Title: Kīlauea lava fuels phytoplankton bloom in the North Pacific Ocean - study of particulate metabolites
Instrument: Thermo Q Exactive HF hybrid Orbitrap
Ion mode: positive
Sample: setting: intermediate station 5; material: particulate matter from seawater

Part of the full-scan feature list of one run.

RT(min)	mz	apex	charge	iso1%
0.52	123.0405	1.1e7	-	-
0.52	111.0206	3.4e6	-	-
0.52	94.0456	1.8e6	-	-
0.52	143.0037	1.1e6	-	-
0.53	158.9614	7.6e6	-	-
0.53	154.9902	6.4e6	1	2
0.53	172.9564	3.9e6	-	-
0.53	171.9930	3.0e6	1	4
0.53	199.9880	2.6e6	1	2
0.53	148.9770	1.9e6	1	2
0.53	131.9743	1.8e6	1	2
0.53	143.0396	1.6e6	-	-
0.53	186.9563	1.6e6	-	-
0.53	169.9773	1.2e6	-	-
0.53	200.9723	1.1e6	-	-
0.53	149.9404	1.1e6	-	-
0.53	176.9719	1.4e6	-	-
0.54	194.1177	1.0e6	1	11
0.55	145.0353	1.3e6	1	5
0.56	118.0865	2.7e6	-	-
0.57	118.0654	1.9e6	-	-
0.57	212.0741	1.4e6	-	-
0.57	94.0059	1.2e6	1	2
0.57	93.0219	1.0e6	-	-
0.57	100.0761	9.7e5	-	-
0.58	141.0065	4.0e6	1	13
0.58	182.0330	2.2e6	-	-
0.58	159.0171	2.2e6	-	-
0.58	144.9822	2.0e6	-	-
0.58	161.0143	9.6e5	-	-
0.58	184.0303	9.4e5	-	-
0.58	117.9907	9.3e5	-	-
0.59	167.0128	3.3e7	1	4
0.59	265.0158	2.8e7	1	20
0.59	241.9997	1.8e7	1	24
0.59	143.9969	1.1e7	-	-
0.59	192.0619	1.1e7	1	6
0.59	211.0037	1.0e7	2	42
0.59	169.0459	8.4e6	1	12
0.59	146.0299	7.2e6	1	13
0.59	199.4958	7.2e6	2	35
0.59	180.0730	6.1e6	-	-
0.59	259.4642	5.7e6	2	42
0.59	212.0024	4.7e6	2	23
0.59	218.9925	4.1e6	2	19
0.59	223.9891	3.2e6	-	-
0.59	168.5650	2.7e6	-	-
0.59	200.4945	2.6e6	-	-
0.59	262.0497	2.5e6	-	-
0.59	198.4793	2.1e6	-	-
0.59	207.4845	1.9e6	-	-
0.59	190.4904	1.9e6	2	33
0.59	187.9877	1.7e6	2	38
0.59	218.9838	1.6e6	-	-
0.59	102.9707	1.6e6	-	-
0.59	327.9625	1.5e6	-	-
0.59	165.0510	1.5e6	-	-
0.59	273.4616	1.4e6	-	-
0.59	387.9308	1.2e6	-	-
0.59	191.4892	1.2e6	-	-
0.59	219.9912	1.2e6	-	-
0.59	335.9511	1.2e6	-	-
0.59	281.4505	1.0e6	-	-
0.59	299.4743	1.0e6	-	-
0.59	195.9766	9.8e5	-	-
0.59	287.9661	9.6e5	-	-
0.59	208.0395	9.5e5	-	-
0.59	261.4613	9.4e5	-	-
0.59	151.0353	3.2e8	1	0
0.59	128.0194	1.1e8	1	3
0.59	110.0091	5.3e7	1	3
0.59	152.0361	3.9e7	1	7
0.59	125.9864	3.1e7	1	3
0.59	152.0385	1.5e7	1	19
0.59	129.0202	1.4e7	1	7
0.59	111.0099	6.2e6	-	-
0.59	270.9722	5.5e6	1	27
0.59	260.4627	3.1e6	2	43
0.59	267.4529	2.8e6	2	45
0.59	91.5429	2.6e6	-	-
0.59	278.9611	1.6e6	2	48
0.59	352.4524	1.5e6	2	43
0.59	247.9561	1.4e6	-	-
0.59	279.9775	1.3e6	-	-
0.59	351.9544	1.3e6	-	-
0.59	339.9278	1.3e6	-	-
0.59	351.4540	1.3e6	-	-
0.59	105.0037	1.3e6	-	-
0.59	311.9987	1.2e6	-	-
0.59	317.2764	1.1e6	-	-
0.59	289.9832	1.0e6	-	-
0.59	193.0627	1.0e6	-	-
0.59	316.9430	9.9e5	-	-
0.59	310.9509	9.9e5	-	-
0.59	268.4515	9.4e5	-	-
0.59	346.9183	9.2e5	-	-
0.60	100.0248	5.2e7	1	2
0.60	338.9294	1.7e6	2	52
0.60	120.0327	1.5e6	-	-
0.60	333.2696	1.2e6	-	-
0.60	279.9594	1.1e6	-	-
0.60	359.4426	9.9e5	-	-
0.60	121.9923	9.6e5	-	-
0.60	188.0618	9.2e5	-	-
0.60	123.0405	4.3e8	1	4
0.60	124.0414	5.8e7	1	5
0.60	101.0256	7.4e6	-	-
0.60	226.4752	2.0e6	-	-
0.60	116.0022	2.0e6	-	-
0.60	131.9964	1.8e6	-	-
0.60	162.5041	1.7e6	-	-
0.60	131.4980	1.4e6	-	-
0.60	91.0281	1.4e6	-	-
0.60	111.5327	1.4e6	-	-
0.60	155.5140	1.2e6	-	-
0.60	377.9089	9.8e5	-	-
0.60	104.0496	9.4e5	-	-
0.60	176.0273	8.9e5	-	-
0.61	94.0456	1.3e8	1	1
0.61	141.0509	5.9e7	1	4
0.61	164.0669	5.5e7	1	6
0.61	102.0343	4.9e7	-	-
0.61	97.9918	2.6e7	-	-
0.61	94.5460	2.0e7	-	-
0.61	164.0175	1.6e7	-	-
0.61	90.5264	1.5e7	-	-
0.61	94.5472	1.2e7	-	-
0.61	165.0678	6.9e6	-	-
0.61	152.5096	6.7e6	-	-
0.61	103.0508	6.2e6	-	-
0.61	133.5002	5.4e6	-	-
0.61	233.4655	4.2e6	2	25
0.61	288.9827	4.0e6	-	-
0.61	286.9497	3.3e6	-	-
0.61	129.9811	2.5e6	-	-
0.61	95.5460	2.5e6	-	-
0.61	101.0534	2.2e6	-	-
0.61	318.4648	2.2e6	2	46
0.61	326.4537	2.1e6	2	36
0.61	331.9380	2.0e6	3	99
0.61	149.0082	2.0e6	-	-
0.61	333.4441	1.9e6	-	-
0.61	234.4820	1.6e6	-	-
0.61	99.5316	1.5e6	-	-
0.61	140.5032	1.5e6	-	-
0.61	223.9858	1.4e6	-	-
0.61	301.4227	1.4e6	-	-
0.61	104.0307	1.2e6	-	-
0.61	359.9117	1.1e6	-	-
0.61	134.0007	1.1e6	-	-
0.61	303.4690	1.0e6	-	-
0.61	372.2508	1.0e6	3	100
0.61	222.6017	9.8e5	-	-
0.61	321.9362	9.7e5	-	-
0.61	292.6247	9.4e5	-	-
0.61	114.4977	9.3e5	-	-
0.61	154.0134	9.6e7	2	21
0.61	174.5268	5.5e7	2	20
0.61	162.0023	5.0e7	1	1
0.61	163.0187	4.9e7	2	26
0.61	155.0122	2.9e7	1	4
0.61	95.0444	2.8e7	-	-
0.61	142.5055	2.6e7	-	-
0.61	151.5108	2.5e7	2	23
0.61	150.4943	2.4e7	2	10
0.61	182.5156	1.8e7	-	-
0.61	175.5255	1.7e7	-	-
0.61	171.0075	1.7e7	-	-
0.61	159.4996	1.4e7	2	10
0.61	236.9848	1.4e7	2	35
0.61	139.0180	1.2e7	-	-
0.61	244.9736	1.0e7	2	35
0.61	138.9863	9.3e6	-	-
0.61	118.0352	8.0e6	1	13
0.61	142.0518	7.8e6	1	9
0.61	143.5044	7.1e6	-	-
0.61	163.0011	6.7e6	-	-
0.61	140.0028	6.6e6	-	-
0.61	169.9911	6.1e6	-	-
0.61	147.9916	6.1e6	-	-
0.61	203.9981	5.9e6	1	11
0.61	130.9976	5.5e6	-	-
0.61	304.9420	5.4e6	2	46
0.61	237.9833	5.3e6	2	27
0.61	141.4890	5.3e6	-	-
0.61	225.4767	4.9e6	2	31
0.61	224.4602	4.8e6	2	25
0.61	102.5360	4.7e6	-	-
0.61	296.9532	4.5e6	2	49
0.61	162.5026	4.3e6	2	17
0.61	111.0395	4.3e6	-	-
0.61	222.9872	4.0e6	2	35
0.61	312.9307	3.8e6	2	38
0.61	158.4831	3.6e6	-	-
0.61	151.4932	3.4e6	-	-
0.61	305.9404	3.4e6	2	43
0.61	317.4665	3.3e6	2	59
0.61	122.5474	3.2e6	-	-
0.61	195.0401	3.0e6	-	-
0.61	297.9515	2.9e6	2	45
